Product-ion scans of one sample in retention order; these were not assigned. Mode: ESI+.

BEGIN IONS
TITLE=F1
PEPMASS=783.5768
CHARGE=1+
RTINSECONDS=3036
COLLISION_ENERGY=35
433.290 300
478.447 302
502.391 927
503.295 717
520.303 403
521.401 490
553.715 999
724.337 562
762.085 326
765.758 306
END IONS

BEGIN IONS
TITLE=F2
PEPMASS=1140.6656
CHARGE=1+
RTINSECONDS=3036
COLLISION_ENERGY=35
1010.528 39
1011.608 32
1081.598 999
1082.590 963
1112.657 33
1121.584 367
1122.559 406
END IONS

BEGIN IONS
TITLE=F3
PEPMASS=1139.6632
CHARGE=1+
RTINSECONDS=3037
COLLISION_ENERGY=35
1010.436 33
1081.579 999
1111.495 32
1121.568 396
END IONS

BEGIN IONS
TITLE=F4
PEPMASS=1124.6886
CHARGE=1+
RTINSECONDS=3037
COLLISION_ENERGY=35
995.584 74
1038.597 44
1065.942 200
1066.641 999
1096.637 39
1106.610 293
END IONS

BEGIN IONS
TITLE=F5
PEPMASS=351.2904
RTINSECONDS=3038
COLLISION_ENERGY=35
235.265 280
333.193 999
END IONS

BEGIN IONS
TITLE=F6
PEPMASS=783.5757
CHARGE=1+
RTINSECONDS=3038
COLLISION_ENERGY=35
446.432 302
453.823 382
477.999 662
502.716 602
521.478 376
523.255 335
553.742 999
642.587 275
724.421 471
766.005 373
END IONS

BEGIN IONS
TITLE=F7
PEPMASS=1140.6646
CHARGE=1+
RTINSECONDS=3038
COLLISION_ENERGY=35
1011.587 31
1081.682 290
1082.589 999
1121.731 98
1122.579 398
END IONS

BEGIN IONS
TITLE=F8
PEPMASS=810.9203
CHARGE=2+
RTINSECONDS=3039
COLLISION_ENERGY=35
666.095 301
680.065 797
722.591 236
736.268 999
736.987 925
788.102 302
793.230 158
1065.386 129
1164.483 309
1165.532 206
END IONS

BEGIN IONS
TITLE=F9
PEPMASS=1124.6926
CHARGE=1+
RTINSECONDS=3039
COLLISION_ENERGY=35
995.595 64
1038.614 48
1065.858 246
1066.623 999
1067.644 36
1096.573 44
1105.855 44
1106.591 274
END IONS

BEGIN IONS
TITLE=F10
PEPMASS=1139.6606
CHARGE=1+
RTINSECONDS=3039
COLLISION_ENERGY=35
1010.610 42
1053.555 32
1081.564 999
1082.611 33
1121.578 371
END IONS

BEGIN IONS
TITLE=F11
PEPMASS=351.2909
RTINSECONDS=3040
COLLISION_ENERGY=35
235.164 223
333.192 999
END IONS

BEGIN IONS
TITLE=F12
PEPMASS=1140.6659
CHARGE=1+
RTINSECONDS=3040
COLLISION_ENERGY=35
1010.503 34
1011.581 44
1081.504 761
1082.557 999
1121.601 282
1122.600 376
END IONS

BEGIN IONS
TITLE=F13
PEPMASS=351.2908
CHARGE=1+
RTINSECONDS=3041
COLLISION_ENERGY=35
235.195 219
333.181 999
END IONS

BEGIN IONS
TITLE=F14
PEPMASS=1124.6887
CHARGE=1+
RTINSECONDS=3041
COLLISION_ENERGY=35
994.510 33
995.553 77
1038.696 46
1065.586 379
1066.572 999
1067.518 36
1096.678 40
1105.744 107
1106.629 230
END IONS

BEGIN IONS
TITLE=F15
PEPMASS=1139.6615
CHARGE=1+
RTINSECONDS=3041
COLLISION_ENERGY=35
1010.507 41
1053.538 31
1081.527 999
1111.689 31
1121.569 392
END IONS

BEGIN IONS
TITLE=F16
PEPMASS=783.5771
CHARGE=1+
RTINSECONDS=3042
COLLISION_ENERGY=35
408.204 427
463.710 300
499.389 323
502.339 685
516.442 225
520.380 999
644.849 404
723.420 375
735.121 247
763.442 351
END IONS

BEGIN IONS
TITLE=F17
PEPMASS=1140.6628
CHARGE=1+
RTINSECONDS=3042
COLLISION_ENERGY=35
1010.571 38
1011.589 37
1054.603 37
1081.607 873
1082.572 999
1112.615 30
1121.583 315
1122.590 408
END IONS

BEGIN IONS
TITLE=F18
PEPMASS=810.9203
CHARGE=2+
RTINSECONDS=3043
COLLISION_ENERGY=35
666.041 157
679.805 328
680.482 278
722.550 137
736.561 999
737.388 102
788.519 120
1065.424 83
1164.509 188
1165.566 96
END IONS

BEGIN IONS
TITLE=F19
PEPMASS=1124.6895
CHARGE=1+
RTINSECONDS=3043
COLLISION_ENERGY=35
995.580 65
1038.662 38
1066.491 999
1096.643 44
1106.600 216
END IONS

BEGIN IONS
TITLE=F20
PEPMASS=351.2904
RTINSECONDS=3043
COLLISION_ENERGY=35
235.229 190
333.223 999
END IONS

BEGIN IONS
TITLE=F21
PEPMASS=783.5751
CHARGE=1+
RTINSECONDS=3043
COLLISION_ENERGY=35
308.127 311
473.207 387
477.863 287
499.535 364
502.354 999
503.506 551
520.253 926
521.375 521
553.527 694
763.693 425
END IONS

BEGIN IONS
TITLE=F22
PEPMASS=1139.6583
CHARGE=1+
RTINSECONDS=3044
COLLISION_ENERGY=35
1010.501 35
1081.517 999
1121.561 384
END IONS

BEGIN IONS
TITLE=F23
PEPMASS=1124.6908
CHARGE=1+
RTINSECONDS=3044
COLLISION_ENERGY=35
995.420 93
1038.607 34
1065.737 105
1066.629 999
1067.560 39
1096.548 37
1106.532 270
END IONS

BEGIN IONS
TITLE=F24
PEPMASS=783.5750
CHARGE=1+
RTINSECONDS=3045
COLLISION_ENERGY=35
501.996 999
502.806 786
503.569 864
520.233 317
521.319 351
553.822 341
723.600 292
743.363 316
763.421 286
765.300 681
END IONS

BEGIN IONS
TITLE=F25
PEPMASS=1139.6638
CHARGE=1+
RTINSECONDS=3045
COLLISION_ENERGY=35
1010.484 35
1081.550 999
1082.547 33
1121.551 379
END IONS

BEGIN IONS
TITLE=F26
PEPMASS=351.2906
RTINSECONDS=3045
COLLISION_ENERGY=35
235.283 169
333.287 999
END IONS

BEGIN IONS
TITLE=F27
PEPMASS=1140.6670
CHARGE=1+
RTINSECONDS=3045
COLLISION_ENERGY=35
1011.679 51
1054.528 40
1081.722 550
1082.635 999
1083.757 35
1112.621 34
1121.723 172
1122.636 466
END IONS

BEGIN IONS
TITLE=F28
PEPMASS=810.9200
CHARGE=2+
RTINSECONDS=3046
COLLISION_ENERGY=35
666.040 132
680.052 518
722.356 91
723.015 89
736.549 999
787.835 131
788.549 109
1065.469 101
1164.475 165
1165.593 99
END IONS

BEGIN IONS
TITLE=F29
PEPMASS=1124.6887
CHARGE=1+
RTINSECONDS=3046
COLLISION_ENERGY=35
995.582 85
1065.792 317
1066.635 999
1096.630 36
1105.833 62
1106.639 268
END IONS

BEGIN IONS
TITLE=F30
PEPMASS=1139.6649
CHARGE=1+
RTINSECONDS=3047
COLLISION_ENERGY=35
1010.488 42
1053.532 34
1081.554 999
1082.589 35
1111.591 30
1121.528 382
END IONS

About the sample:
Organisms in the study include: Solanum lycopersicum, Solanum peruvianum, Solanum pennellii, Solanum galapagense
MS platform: LTQ-FT (Thermo Fisher Scientific)
This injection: organism: Solanum peruvianum; cultivar: LA3858; tissue: fruit
Data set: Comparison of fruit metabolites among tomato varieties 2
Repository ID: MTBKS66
